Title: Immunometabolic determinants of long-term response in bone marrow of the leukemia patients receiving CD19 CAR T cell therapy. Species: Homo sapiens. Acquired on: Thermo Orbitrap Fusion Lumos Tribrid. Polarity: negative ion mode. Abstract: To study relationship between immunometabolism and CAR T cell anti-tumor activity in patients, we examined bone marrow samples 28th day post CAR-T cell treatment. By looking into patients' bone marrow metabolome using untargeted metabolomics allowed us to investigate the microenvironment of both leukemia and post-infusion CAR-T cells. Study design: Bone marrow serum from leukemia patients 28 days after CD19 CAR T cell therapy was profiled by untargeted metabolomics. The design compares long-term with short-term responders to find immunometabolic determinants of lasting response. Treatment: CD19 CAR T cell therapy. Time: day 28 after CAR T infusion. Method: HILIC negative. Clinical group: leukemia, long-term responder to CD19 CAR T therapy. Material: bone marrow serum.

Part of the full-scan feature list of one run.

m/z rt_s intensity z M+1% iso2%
237.9697 76 2.6e5 - - -
352.2131 76 2.4e5 - - -
351.2543 76 2.1e5 - - -
197.1547 76 2.0e5 - - -
533.4578 76 1.4e5 - - -
160.9115 76 1.4e5 - - -
290.1761 76 1.3e5 - - -
325.2386 76 1.3e5 - - -
353.2163 76 1.2e5 - - -
206.1550 76 1.2e5 - - -
297.2800 76 1.2e5 - - -
299.1491 76 1.2e5 - - -
479.4106 76 1.2e5 - - -
263.9498 76 1.2e5 - - -
202.0873 76 1.1e5 - - -
415.1962 76 1.0e5 - - -
226.1449 76 9.6e4 - - -
172.1061 76 8.2e4 - - -
559.4727 76 1.2e6 1 42 -
263.1288 76 4.1e5 - - -
233.1547 76 3.8e5 - - -
195.1391 76 3.6e5 - - -
167.1078 76 1.5e5 - - -
144.0502 76 1.1e5 - - -
551.3060 76 9.9e4 - - -
341.1969 77 4.7e5 1 20 -
182.9886 77 3.8e5 - - -
235.9718 77 2.5e5 - - -
160.9375 77 2.0e5 - - -
497.3851 77 1.7e5 - - -
158.9429 77 1.3e5 - - -
469.3897 77 1.3e5 - - -
292.1919 77 1.2e5 - - -
121.0444 77 1.1e5 - - -
116.0717 77 1.1e5 - - -
80.9652 77 8.8e4 - - -
157.1235 77 8.6e4 - - -
213.1132 77 1.0e6 - - -
503.4108 77 7.9e5 1 33 -
411.3483 77 6.0e5 1 31 -
531.4423 77 4.7e5 1 32 -
239.0926 77 4.6e5 - - -
515.4110 77 2.9e5 - - -
179.0714 77 2.8e5 - - -
505.4265 77 2.5e5 - - -
218.9968 77 1.8e5 - - -
122.0329 77 1.0e5 - - -
501.3954 78 1.2e6 1 38 -
285.1245 78 1.0e6 - - -
529.4266 78 8.3e5 1 27 -
555.4422 78 6.8e5 1 37 -
451.3797 78 6.1e5 1 28 -
477.3952 78 5.1e5 1 28 -
199.0071 78 2.9e5 - - -
439.3798 78 2.1e5 - - -
158.9118 78 1.7e5 - - -
453.3955 78 1.6e5 - - -
228.9808 78 1.2e5 - - -
253.1348 78 1.2e5 - - -
549.4530 79 9.4e5 1 38 -
239.0754 79 7.7e5 2 24 -
357.1922 79 5.0e5 - - -
638.4652 79 1.6e5 - - -
347.2596 79 1.3e5 - - -
191.0199 79 1.0e5 - - -
169.0871 79 1.0e5 - - -
251.0959 79 9.6e4 - - -
435.3484 79 1.1e6 1 30 -
475.3794 79 1.0e6 1 29 -
155.0615 79 8.3e5 - - -
239.0855 79 7.8e5 2 29 -
459.3485 79 6.0e5 1 33 -
499.3798 79 6.0e5 1 38 -
415.2165 79 5.5e5 1 24 -
658.4908 79 5.1e5 - - -
113.9889 79 3.7e5 - - -
437.3641 79 3.7e5 - - -
395.3170 79 3.6e5 - - -
409.3328 79 2.8e5 - - -
463.3797 79 1.8e5 - - -
162.0197 79 1.5e5 - - -
477.1628 79 1.4e5 - - -
584.4178 79 1.2e5 - - -
424.1987 79 1.1e5 - - -
383.3168 79 9.8e4 - - -
547.4373 80 7.2e5 1 36 -
461.3642 80 6.1e5 1 35 -
571.4374 80 3.8e5 1 48 -
469.3536 80 3.6e5 - - -
397.3325 80 2.5e5 - - -
510.3440 80 2.5e5 - - -
313.2750 80 1.5e5 - - -
174.9340 80 1.1e5 - - -
243.1602 80 9.5e4 - - -
545.4216 80 1.0e6 1 40 -
331.1765 80 9.1e5 - - -
471.3484 80 7.9e5 1 33 -
579.4994 80 7.3e5 1 44 -
405.3015 80 6.5e5 1 29 -
403.3587 80 6.3e5 - - -
589.4483 80 5.1e5 1 43 -
551.4683 80 5.0e5 1 38 -
569.4782 80 4.8e5 1 38 -
291.1999 80 4.6e5 - - -
508.3284 80 3.4e5 - - -
479.3745 80 3.3e5 - - -
305.2157 80 3.3e5 - - -
528.3545 80 3.3e5 - - -
453.2322 80 3.3e5 - - -
477.3588 80 2.8e5 - - -
553.4840 80 2.4e5 - - -
248.9733 80 2.0e5 - - -
469.3322 80 1.9e5 - - -
104.0100 80 1.5e5 - - -
515.3745 81 1.1e6 1 34 -
393.3013 81 1.0e6 1 29 -
397.1693 81 1.0e6 1 26 -
453.3589 81 9.8e5 1 33 -
388.2531 81 9.5e5 - - -
451.3434 81 8.5e5 1 37 -
110.9758 81 7.6e5 - - -
407.3171 81 6.0e5 - - -
425.3278 81 5.8e5 1 25 -
656.4757 81 5.2e5 1 43 -
530.3701 81 5.1e5 - - -
355.1107 81 4.5e5 - - -
189.9832 81 4.2e5 - - -
277.1836 81 4.2e5 - - -
237.0689 81 4.1e5 - - -
249.0074 81 4.0e5 - - -
531.3705 81 3.3e5 - - -
191.9803 81 3.0e5 - - -
454.2817 81 2.5e5 - - -
543.4062 81 2.3e5 - - -
455.3382 81 2.2e5 - - -
475.3434 81 2.1e5 - - -
347.2958 81 2.1e5 - - -
659.4943 81 2.1e5 - - -
381.3012 81 2.0e5 - - -
162.9824 81 2.0e5 - - -
513.3591 81 1.7e5 - - -
587.4330 81 1.4e5 - - -
564.4354 81 1.2e5 - - -
241.1445 81 1.2e5 - - -
435.3120 81 1.2e6 1 28 -
565.4478 81 1.2e6 1 40 -
429.3015 81 9.1e5 1 32 -
449.3277 81 6.1e5 1 29 -
386.2374 81 5.0e5 - - -
289.9924 81 4.6e5 - - -
500.3235 81 2.4e5 - - -
654.4599 81 2.0e5 - - -
525.4528 81 2.0e5 - - -
207.1390 81 2.0e5 - - -
561.4156 81 1.6e5 - - -
249.1134 81 1.6e5 - - -
441.3016 81 1.4e5 - - -
495.3693 81 1.3e5 - - -
523.4367 82 5.5e5 1 45 -
411.3120 82 3.8e5 1 38 -
423.3121 82 3.2e5 - - -
369.3013 82 2.4e5 - - -
415.2858 82 2.3e5 - - -
552.3547 82 1.9e5 - - -
554.3706 82 1.9e5 - - -
447.3118 82 1.8e5 - - -
524.3232 82 1.6e5 - - -
169.0407 82 1.4e5 - - -
356.1717 83 1.1e6 1 20 -
245.0671 83 7.3e5 2 24 -
220.1469 83 5.9e5 - - -
429.1956 83 5.7e5 - - -
487.3432 83 4.1e5 1 32 -
526.3390 83 3.9e5 - - -
469.3897 83 3.5e5 1 36 -
563.4321 83 3.2e5 - - -
362.2375 83 3.0e5 - - -
355.2856 83 3.0e5 - - -
459.3120 83 2.9e5 - - -
582.4024 83 1.9e5 - - -
630.4597 83 1.8e5 - - -
556.3863 83 1.5e5 - - -
600.4129 83 9.1e5 1 40 -
513.4157 83 6.9e5 - - -
161.9136 83 5.8e5 - - -
367.1108 83 4.7e5 - - -
557.3213 83 3.6e5 - - -
327.2543 83 3.5e5 - - -
551.3054 83 3.4e5 - - -
580.3868 83 2.6e5 - - -
529.3560 83 1.9e5 - - -
321.2437 83 1.8e5 - - -
309.1710 84 1.1e6 1 20 -
399.1850 84 5.5e5 - - -
367.2856 84 4.2e5 - - -
93.0346 84 4.1e5 - - -
178.2973 84 3.7e5 - - -
477.1625 84 3.5e5 - - -
403.2858 84 3.3e5 - - -
611.4894 84 3.0e5 - - -
96.9601 84 2.6e5 - - -
379.1951 84 2.6e5 - - -
246.0750 84 2.4e5 - - -
607.4587 84 1.8e5 - - -
603.4306 84 1.6e5 - - -
415.2165 84 1.1e6 1 25 -
325.2386 84 7.9e5 1 25 -
253.1446 84 7.6e5 - - -
295.2279 84 7.0e5 - - -
533.3852 84 6.3e5 1 43 -
115.0037 84 6.0e5 - - -
277.1445 84 4.6e5 - - -
209.1547 84 4.2e5 - - -
609.4743 84 3.4e5 1 36 -
553.4115 84 2.3e5 - - -
559.3991 84 2.1e5 - - -
169.0177 84 1.8e5 - - -
465.3220 84 1.7e5 - - -
455.2481 84 1.5e5 - - -
237.1498 84 1.4e5 - - -
353.2699 85 1.3e6 1 24 -
377.2699 85 1.0e6 1 27 -
363.2543 85 9.6e5 1 24 -
349.2386 85 8.9e5 1 21 -
211.1339 85 7.7e5 - - -
507.3693 85 7.3e5 1 38 -
163.0765 85 6.8e5 - - -
379.2855 85 6.4e5 1 26 -
267.1965 85 6.4e5 - - -
373.1868 85 5.5e5 - - -
409.2963 85 5.1e5 1 27 -
202.0873 85 4.3e5 - - -
505.3539 85 4.1e5 1 39 -
361.2385 85 3.7e5 - - -
467.3379 85 3.1e5 - - -
454.3261 85 2.7e5 - - -
122.9757 85 2.4e5 - - -
421.2965 85 2.0e5 - - -
503.3386 85 1.8e5 - - -
197.0489 85 1.7e5 - - -
229.1810 85 1.7e5 - - -
178.9937 85 1.5e5 - - -
135.9710 85 1.1e5 - - -
393.2650 85 1.0e5 - - -
239.1653 85 1.3e6 - - -
385.2385 85 1.1e6 - - -
323.2229 85 9.0e5 1 22 -
243.1965 85 8.6e5 - - -
335.2230 85 8.1e5 1 22 -
479.3381 85 7.6e5 1 31 -
407.2807 85 5.9e5 1 27 -
327.2178 85 5.7e5 - - -
401.2006 85 5.2e5 - - -
183.1027 85 4.6e5 - - -
299.2229 85 4.0e5 - - -
477.3227 85 3.6e5 - - -
433.2964 85 3.5e5 - - -
405.2650 85 2.8e5 - - -
375.2541 85 2.7e5 - - -
329.2335 85 2.5e5 - - -
551.3957 85 2.4e5 1 37 -
138.0560 85 1.9e5 - - -
379.2497 85 1.7e5 - - -
549.3809 85 1.7e5 - - -
199.0975 85 1.7e5 - - -
257.2121 85 1.6e5 - - -
265.1809 85 1.6e5 - - -
381.2648 85 1.6e5 - - -
463.3068 85 1.3e5 - - -
209.1183 85 1.1e5 - - -
166.9937 85 1.1e5 - - -
401.1163 85 9.7e4 - - -
185.1183 86 7.0e5 - - -
160.0404 86 6.2e5 - - -
449.2915 86 4.2e5 - - -
331.1912 86 2.2e5 - - -
287.2228 86 2.1e5 - - -
255.1140 86 1.8e5 - - -
173.0720 86 1.7e5 - - -
95.0251 86 1.5e5 - - -
157.0870 87 1.0e6 - - -
427.2163 87 5.7e5 1 28 -
227.1289 87 5.6e5 - - -
99.0088 87 1.3e5 - - -
129.0194 87 7.3e5 - - -
457.3540 87 5.6e5 1 30 -
205.0353 87 5.6e5 - - -
507.2239 87 3.2e5 - - -
85.0295 87 1.5e5 - - -
374.2186 87 9.1e4 - - -
319.2644 88 3.9e5 - - -
266.5506 88 1.7e5 - - -
450.0942 88 1.3e5 - - -
387.2542 88 4.3e5 1 22 -
265.0749 88 3.2e5 - - -
413.1644 88 3.1e5 - - -
211.0975 89 1.6e5 - - -
151.9482 89 7.8e4 - - -
381.1381 89 7.3e4 - - -
285.2072 89 8.2e5 1 17 -
146.9659 89 7.6e5 - - -
557.3213 89 6.4e5 1 33 -
161.9136 89 4.8e5 - - -
399.3270 89 4.4e5 1 37 -
213.0438 89 3.1e5 - - -
581.3216 89 2.2e5 - - -
516.3183 89 1.1e5 - - -
375.3270 89 8.3e4 - - -
400.1882 89 7.6e4 - - -
195.1390 89 7.4e4 - - -
290.9688 90 5.1e5 - - -
585.3530 90 2.1e5 - - -
583.3371 90 2.0e5 - - -
143.9914 90 9.7e4 - - -
373.2386 90 6.5e4 - - -
407.2445 90 1.1e5 - - -
164.0343 90 1.1e5 - - -
373.3114 90 8.4e4 - - -
302.1763 91 3.6e5 - - -
180.0545 91 1.6e5 - - -
280.5663 91 1.1e5 - - -
423.1851 91 9.5e4 - - -
544.3498 91 8.0e4 - - -
214.0333 91 3.0e5 - - -
114.0196 91 2.4e5 - - -
521.3851 91 1.5e5 - - -
321.2075 91 1.4e5 - - -
231.0516 91 1.0e5 - - -
94.9950 91 7.9e4 - - -
453.3225 92 9.9e5 - - -
217.0618 92 3.2e5 - - -
265.1455 92 3.2e5 - - -
299.1417 92 2.0e5 - - -
357.2649 92 1.0e5 - - -
320.2678 92 8.6e4 - - -
350.1400 92 3.7e5 1 29 -
169.0870 92 1.3e5 - - -
319.1914 92 1.3e5 - - -
417.2649 92 1.3e5 - - -
245.5687 92 1.2e5 - - -
269.1394 92 1.1e5 - - -
241.0869 92 9.7e4 - - -
149.0437 92 7.1e4 - - -
173.1183 93 5.0e5 - - -
345.2800 93 3.6e5 1 28 -
283.1915 94 5.8e5 1 17 -
180.1030 94 2.4e5 - - -
273.1456 94 1.2e5 - - -
169.0176 94 9.5e4 - - -
307.1302 94 8.0e4 - - -
214.1448 94 7.0e4 - - -
245.0671 94 4.6e5 - - -
282.9790 94 1.5e5 - - -
519.3694 94 1.4e5 - - -
581.2415 94 1.1e5 - - -
167.0350 94 9.1e4 - - -
179.0714 94 7.9e4 - - -
284.2231 95 1.9e5 - - -
355.2491 95 1.5e5 - - -
445.2965 95 1.2e5 - - -
477.1627 95 1.1e5 - - -
177.0405 95 8.5e4 - - -
238.0917 95 8.4e4 - - -
379.1950 95 8.3e4 - - -
288.0399 95 7.1e4 - - -
377.2337 95 6.9e4 - - -
187.1340 95 1.1e6 1 13 -
387.1849 95 1.0e6 - - -
135.0451 95 8.0e5 1 7 -
172.0880 95 6.3e5 - - -
211.0836 95 6.1e5 - - -
216.0778 95 6.1e5 - - -
297.2072 95 4.1e5 - - -
228.1604 95 3.7e5 - - -
449.3278 95 3.3e5 - - -
390.2735 95 2.8e5 - - -
537.2513 95 2.4e5 1 42 -
375.2027 95 1.9e5 - - -
191.0198 95 1.6e5 - - -
171.0775 95 1.4e5 - - -
506.3572 95 1.2e5 - - -
434.2916 95 1.1e5 - - -
417.3382 95 9.4e4 - - -
158.0904 95 9.3e4 - - -
136.0404 95 8.3e4 - - -
507.3311 95 8.1e4 - - -
365.2335 95 7.7e4 - - -
486.2457 95 7.7e4 - - -
157.0507 95 7.6e4 - - -
203.9731 95 7.3e4 - - -
299.1863 95 7.2e4 - - -
323.1866 95 7.0e4 - - -
473.2887 96 8.9e5 1 25 -
427.2625 96 6.5e5 1 24 23
783.5793 96 6.4e5 1 58 -
295.1915 96 4.2e5 - - -
511.3099 96 3.4e5 1 27 -
307.1916 96 3.1e5 - - -
225.5614 96 2.6e5 - - -
107.0502 96 2.6e5 - - -
